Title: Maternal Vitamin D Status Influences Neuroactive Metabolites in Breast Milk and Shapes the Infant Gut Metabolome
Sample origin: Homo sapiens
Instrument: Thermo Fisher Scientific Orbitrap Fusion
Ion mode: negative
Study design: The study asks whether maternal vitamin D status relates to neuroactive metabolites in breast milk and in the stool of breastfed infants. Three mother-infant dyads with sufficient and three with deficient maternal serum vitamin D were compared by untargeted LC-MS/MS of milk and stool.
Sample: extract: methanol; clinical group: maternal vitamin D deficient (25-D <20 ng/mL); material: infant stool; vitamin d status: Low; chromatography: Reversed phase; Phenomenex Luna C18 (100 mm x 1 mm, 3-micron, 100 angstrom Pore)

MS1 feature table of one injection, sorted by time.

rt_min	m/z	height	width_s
27.95	202.0716	1.8e4	13
27.98	318.9692	2.8e4	12
27.99	318.9906	2.9e4	10
27.99	134.8946	2.3e4	7
28.00	112.9855	4.6e4	3
28.00	117.9286	2.9e4	17
28.01	117.0192	2.2e4	7
28.02	115.9206	1.2e5	4
28.02	132.9234	4.5e4	7
28.02	318.9684	3.2e4	5
28.05	158.0823	6.7e4	3
28.05	362.9582	6.0e4	8
28.06	318.9905	3.1e4	4
28.06	100.9335	9.4e4	3
28.06	362.9825	6.6e4	5
28.06	134.8946	5.0e4	6
28.09	144.9234	1.3e5	14
28.09	115.9206	1.1e5	3
28.09	362.9555	7.2e4	17
28.09	112.9855	5.1e4	6
28.12	132.9234	4.3e4	4
28.12	318.9688	3.7e4	8
28.15	362.9829	5.9e4	5
28.16	318.9683	4.0e4	5
28.17	115.9206	1.2e5	4
28.18	158.0823	8.0e4	20
28.18	112.9855	4.7e4	6
28.20	318.9904	3.4e4	9
28.21	144.9234	1.2e5	4
28.21	100.9335	8.9e4	4
28.22	134.8946	7.1e4	8
28.23	115.9206	1.1e5	6
28.24	318.9901	3.2e4	8
28.26	362.9882	1.8e4	3
28.27	379.1578	4.5e4	9
28.27	112.9855	3.8e4	3
28.27	136.8916	2.4e4	11
28.28	117.9286	2.4e4	40
28.31	318.9684	3.5e4	10
28.32	100.9335	8.8e4	5
28.32	362.9827	6.5e4	8
28.32	112.9855	4.4e4	4
28.32	132.9234	4.3e4	10
28.34	115.9206	1.2e5	7
28.36	202.0715	1.7e4	9
28.37	112.9855	4.0e4	2
28.38	144.9234	1.2e5	4
28.38	115.9207	1.2e5	3
28.39	318.9905	3.8e4	20
28.39	318.9691	3.6e4	12
28.40	115.9206	1.3e5	7
28.41	112.9855	4.1e4	3
28.42	364.9166	1.9e4	4
28.42	361.0373	1.8e4	5
28.43	112.9855	5.0e4	8
28.47	115.9207	1.1e5	2
28.47	132.9234	4.8e4	9
28.48	362.9557	7.2e4	18
28.48	318.9689	5.0e4	12
28.48	134.8946	4.5e4	5
28.49	362.9884	2.3e4	2
28.52	132.9234	4.6e4	6
28.56	100.9335	9.2e4	9
28.56	112.9855	3.5e4	2
28.58	134.8946	1.3e5	7
28.58	379.1578	7.6e4	4
28.58	158.0823	7.4e4	14
28.58	136.8916	3.5e4	4
28.58	429.2132	2.0e4	8
28.58	180.8401	1.9e4	43
28.59	362.9557	7.3e4	10
28.59	318.9689	4.4e4	10
28.59	364.9168	2.0e4	5
28.59	361.0371	1.9e4	4
28.59	116.9208	1.7e4	30
28.60	132.9234	4.9e4	3
28.62	134.8946	6.8e4	4
28.62	112.9855	4.2e4	3
28.62	117.0192	2.1e4	9
28.62	101.9336	1.7e4	19
28.63	144.9234	1.3e5	5
28.63	100.9335	1.0e5	3
28.65	362.9829	6.6e4	5
28.65	318.9906	3.8e4	7
28.66	116.9284	1.3e5	2
28.69	318.9701	3.4e4	2
28.69	202.0715	1.6e4	6
28.71	100.9335	8.4e4	7
28.72	362.9898	1.8e4	6
28.73	134.8946	4.5e4	4
28.73	318.9906	3.8e4	10
28.75	318.9688	4.3e4	10
28.77	101.9336	1.6e4	11
28.79	100.9335	9.8e4	4
28.82	112.9855	3.8e4	10
28.85	132.9234	5.0e4	12
28.91	117.0192	3.2e4	3
28.92	116.9285	1.1e5	4
28.93	362.9846	7.9e4	2
28.93	362.9556	7.2e4	20
28.93	318.9899	4.2e4	11
28.94	100.9336	1.0e5	3
28.96	362.9562	7.7e4	11
28.97	576.9556	9.6e4	2
28.97	362.9828	6.8e4	16
28.97	158.0823	5.9e4	7
28.97	112.9855	5.2e4	10
28.97	134.8946	4.6e4	8
28.97	117.0192	4.4e4	2
28.97	318.9684	4.2e4	13
28.97	318.9704	3.4e4	7
28.99	100.9335	1.0e5	4
29.01	100.9335	9.8e4	2
29.01	362.9828	7.1e4	8
29.01	318.9906	4.8e4	6
29.05	117.0192	2.3e4	8
29.06	408.9748	2.1e4	4
29.06	101.9336	2.0e4	2
29.11	362.9562	7.7e4	30
29.11	318.9686	5.7e4	9
29.12	134.8946	3.6e4	6
29.13	202.0711	1.7e4	9
29.13	101.9336	1.9e4	8
29.16	117.0192	2.4e4	2
29.18	132.9234	6.1e4	5
29.19	362.9829	8.4e4	7
29.19	112.9855	5.6e4	8
29.22	132.9234	4.8e4	3
29.22	112.9855	3.3e4	11
29.23	318.9684	4.2e4	13
29.23	509.3619	2.9e4	2
29.24	116.9284	1.2e5	1
29.28	136.8916	6.9e4	9
29.28	429.2132	6.0e4	14
29.28	362.9849	5.4e4	2
29.28	135.8947	2.4e4	12
29.28	116.9208	2.1e4	38
29.28	353.1634	3.8e4	10
29.33	357.1562	2.1e4	10
29.33	357.1621	1.9e4	10
29.34	100.9335	1.2e5	4
29.34	519.3907	7.7e4	14
29.34	375.2932	5.9e4	10
29.34	255.2330	3.2e4	4
29.34	194.9058	2.3e4	9
29.34	202.0714	1.7e4	5
29.41	520.3935	2.4e4	13
29.42	362.9827	8.8e4	9
29.42	176.8433	6.2e4	16
29.42	318.9906	5.1e4	5
29.42	178.8430	5.0e4	19
29.42	178.8404	3.6e4	19
29.42	180.8400	3.5e4	16
29.42	112.9855	3.0e4	3
29.42	509.3618	2.3e4	6
29.42	101.9336	1.9e4	9
29.42	117.9286	1.9e4	21
29.43	100.9335	1.1e5	3
29.43	132.9234	5.7e4	12
29.44	318.9705	5.1e4	3
29.44	318.9686	5.0e4	11
29.47	100.9335	1.0e5	2
29.47	112.9855	2.8e4	6
29.48	362.9562	8.0e4	7
29.48	101.9337	1.7e4	8
29.51	132.9234	5.1e4	5
29.54	116.9284	1.3e5	4
29.54	100.9335	1.1e5	6
29.55	112.9855	2.8e4	4
29.56	117.0192	2.2e4	7
29.56	145.9235	1.9e4	104
29.59	144.9234	1.1e5	2
29.60	132.9234	4.4e4	4
29.60	100.9335	1.2e5	5
29.60	134.8948	8.7e4	2
29.61	115.9206	1.2e5	3
29.61	362.9825	6.8e4	6
29.61	101.9337	1.9e4	13
29.63	362.9559	7.8e4	11
29.64	617.4816	7.7e4	3
29.64	318.9905	4.8e4	5
29.64	117.9286	1.8e4	11
29.65	100.9335	1.1e5	2
29.65	429.2132	5.4e4	7
29.65	375.2931	2.1e4	6
29.65	362.9911	1.8e4	3
29.66	362.9829	7.4e4	6
29.66	100.9335	9.9e4	4
29.66	112.9855	2.9e4	11
29.68	379.1790	1.7e4	6
29.69	144.9235	1.3e5	4
29.70	136.8916	4.2e4	26
29.73	116.9285	1.1e5	3
29.76	362.9556	8.1e4	13
29.78	318.9685	4.6e4	10
29.79	117.0192	4.5e4	4
29.80	100.9335	1.2e5	10
29.80	132.9234	5.8e4	14
29.83	101.9336	1.9e4	2
29.85	318.9904	3.4e4	11
29.87	134.8946	1.2e5	7
29.87	362.9569	1.1e5	16
29.87	318.9689	5.0e4	12
29.87	144.0666	2.7e4	9
29.91	116.9284	1.3e5	4
29.92	362.9829	7.0e4	11
29.94	132.9234	5.0e4	5
29.96	100.9336	9.3e4	4
29.96	362.9830	6.5e4	5
30.00	202.0713	1.7e4	6
30.01	132.9234	4.4e4	4
30.03	100.9336	8.5e4	3
30.03	364.9165	1.8e4	4
30.04	101.9336	1.7e4	12
30.05	362.9556	1.0e5	10
30.05	134.8946	1.0e5	7
30.05	576.9557	9.1e4	3
30.05	362.9585	8.4e4	4
30.05	318.9685	5.8e4	6
30.05	296.9777	5.0e4	34
30.05	318.9905	3.9e4	18
30.05	407.1893	2.5e4	3
30.08	100.9336	1.1e5	3
30.09	362.9800	3.3e4	4
30.11	100.9335	1.2e5	3
30.11	132.9234	5.7e4	2
30.11	408.9748	2.2e4	5
30.12	134.8946	1.0e5	7
30.12	117.0192	4.9e4	2
30.12	318.9684	4.6e4	9
30.12	112.9855	4.1e4	8
30.12	144.0666	2.6e4	2
30.12	117.9286	1.9e4	27
30.19	115.9207	1.3e5	2
30.20	362.9833	7.9e4	3
30.20	132.9234	4.7e4	4
30.21	362.9557	7.7e4	15
30.21	134.8946	6.4e4	9
30.23	318.9686	4.9e4	6
30.24	115.9207	1.2e5	3
30.26	117.0192	4.4e4	2
30.26	112.9855	3.7e4	10
30.28	100.9335	9.3e4	2
30.32	364.9738	6.4e4	146
30.32	318.9905	4.8e4	7
30.32	101.9336	2.0e4	28
30.33	362.9828	9.0e4	7
30.33	132.9234	5.2e4	9
30.33	116.9285	1.1e5	2
30.35	100.9335	1.1e5	5
30.35	116.9207	1.7e4	2
30.39	318.9695	4.1e4	12
30.39	100.9335	1.1e5	3
30.40	132.9234	5.8e4	8
30.42	202.0716	1.7e4	5
30.42	100.9336	8.1e4	3
30.46	362.9556	9.3e4	9
30.46	134.8946	7.6e4	11
30.46	117.9286	2.0e4	8
30.49	134.8949	3.7e4	3
30.49	576.9557	1.1e5	7
30.49	362.9839	8.6e4	3
30.49	476.9623	2.2e4	2
30.50	115.9207	1.2e5	3
30.52	132.9234	5.5e4	3
30.54	369.1732	2.1e4	7
30.56	100.9335	1.1e5	4
30.56	362.9559	8.2e4	15
30.56	132.9234	5.3e4	5
30.63	134.8949	3.4e4	4
30.65	362.9444	1.9e4	4
30.66	362.9829	7.2e4	11
30.66	576.9557	6.7e4	4
30.66	318.9906	4.2e4	12
30.68	144.9234	9.8e4	2
30.70	100.9335	1.1e5	6
30.70	132.9234	5.4e4	10
30.70	112.9855	3.2e4	10
30.71	117.9286	1.8e4	13
30.72	362.9557	8.5e4	9
30.72	362.9585	7.9e4	3
30.72	362.9831	5.7e4	5
30.72	318.9704	3.8e4	8
30.73	318.9686	4.7e4	9
30.74	100.9335	1.0e5	4
30.79	134.8946	6.8e4	15
30.79	362.9826	6.7e4	10
30.79	101.9336	2.0e4	25
30.80	132.9234	4.6e4	3
30.83	100.9335	1.1e5	6
30.85	362.9559	7.5e4	17
30.85	364.9166	1.8e4	3
30.85	361.0374	1.8e4	3
30.85	132.9234	5.2e4	2
30.85	112.9855	3.2e4	3
30.88	100.9335	9.2e4	2
30.88	117.0192	3.7e4	8
30.89	100.9335	8.1e4	2
30.90	576.9557	8.6e4	5
30.90	617.4817	6.2e4	5
30.91	318.9905	5.1e4	9
30.91	202.0714	1.7e4	3
30.92	318.9684	5.2e4	5
30.92	418.9732	2.6e4	9
30.92	117.9286	1.8e4	9
30.94	100.9335	1.0e5	3
30.94	117.0192	4.7e4	3
30.94	116.9285	1.1e5	3
30.96	112.9855	3.6e4	8
30.97	132.9234	4.8e4	7
31.00	100.9335	1.0e5	3
31.01	202.0714	1.9e4	12
31.03	100.9335	1.0e5	3
31.05	362.9829	8.7e4	7
31.05	117.0192	5.7e4	2
31.05	132.9234	5.7e4	8
31.06	318.9905	3.7e4	7
31.06	116.9208	1.7e4	15
31.08	318.9703	3.9e4	4
31.09	144.9234	1.2e5	5
31.09	177.0405	1.7e4	5
31.10	144.0666	2.5e4	23
31.11	100.9335	1.0e5	4
31.11	115.9206	1.2e5	5
31.16	100.9335	8.5e4	2
31.17	132.9234	5.6e4	5
31.17	362.9572	6.9e4	24
31.19	318.9906	3.8e4	10
31.20	362.9828	6.1e4	9
31.25	362.9557	6.3e4	11
31.25	101.9336	1.9e4	5
31.25	202.0714	1.7e4	8
31.28	100.9335	1.3e5	6
31.31	132.9234	5.3e4	8
31.35	318.9909	3.5e4	4
31.36	318.9690	3.2e4	8
31.36	202.0712	1.7e4	8
31.37	117.0192	3.0e4	5
31.37	162.9824	2.0e4	12
31.37	101.9336	1.9e4	4
31.39	100.9335	1.1e5	7
31.39	132.9234	5.4e4	6
31.39	362.9816	5.2e4	6
31.41	134.8946	6.8e4	6
31.41	576.9556	6.4e4	3
31.41	362.9556	6.2e4	4
31.41	318.9683	3.7e4	4
31.41	117.0192	3.6e4	3
31.42	362.9825	5.5e4	9
31.42	112.9855	3.7e4	13
31.42	136.8916	2.3e4	13
31.42	101.9336	1.8e4	2
31.45	101.9336	1.8e4	6
31.45	318.9901	3.3e4	10
31.47	362.9557	7.7e4	15
31.47	362.9582	6.0e4	12
31.48	117.0192	5.7e4	3
31.48	132.9234	5.1e4	3
31.49	100.9335	1.2e5	9
31.51	134.8946	7.3e4	3
31.51	362.9870	2.8e4	7
31.54	318.9683	3.8e4	14
31.54	429.2132	1.9e4	10
31.54	476.9624	1.6e4	8
31.54	318.9904	3.6e4	18
31.56	362.9832	7.0e4	9
31.56	132.9234	5.8e4	4
31.56	117.0192	4.0e4	1
31.56	112.9855	3.9e4	8
31.57	134.8946	5.2e4	5
31.59	132.9234	4.7e4	3
31.60	115.9206	1.3e5	3
31.60	116.9284	1.1e5	2
31.63	362.9824	5.7e4	9
31.66	132.9234	5.2e4	3
31.69	117.0192	5.4e4	3
31.70	202.0713	1.8e4	4
31.71	318.9683	3.6e4	12
31.74	100.9335	1.2e5	5
31.74	132.9234	5.7e4	7
31.74	362.9559	5.5e4	10
31.76	115.9206	1.3e5	4
31.77	476.9625	1.8e4	4
31.81	362.9557	5.6e4	13
31.81	117.0192	5.0e4	2
31.81	112.9855	3.2e4	10
31.81	144.0666	2.0e4	9
31.82	362.9847	4.2e4	3
31.83	100.9335	1.1e5	4
31.83	132.9234	5.3e4	8
31.83	101.9336	1.8e4	6
31.84	117.9286	1.8e4	55
31.84	318.9689	3.9e4	13
31.87	116.9286	8.2e4	3
31.91	132.9234	6.5e4	3
31.91	576.9556	6.4e4	4
31.91	362.9822	6.1e4	6
31.91	117.0192	5.0e4	2
31.91	318.9906	2.9e4	12
31.91	144.0666	2.5e4	8
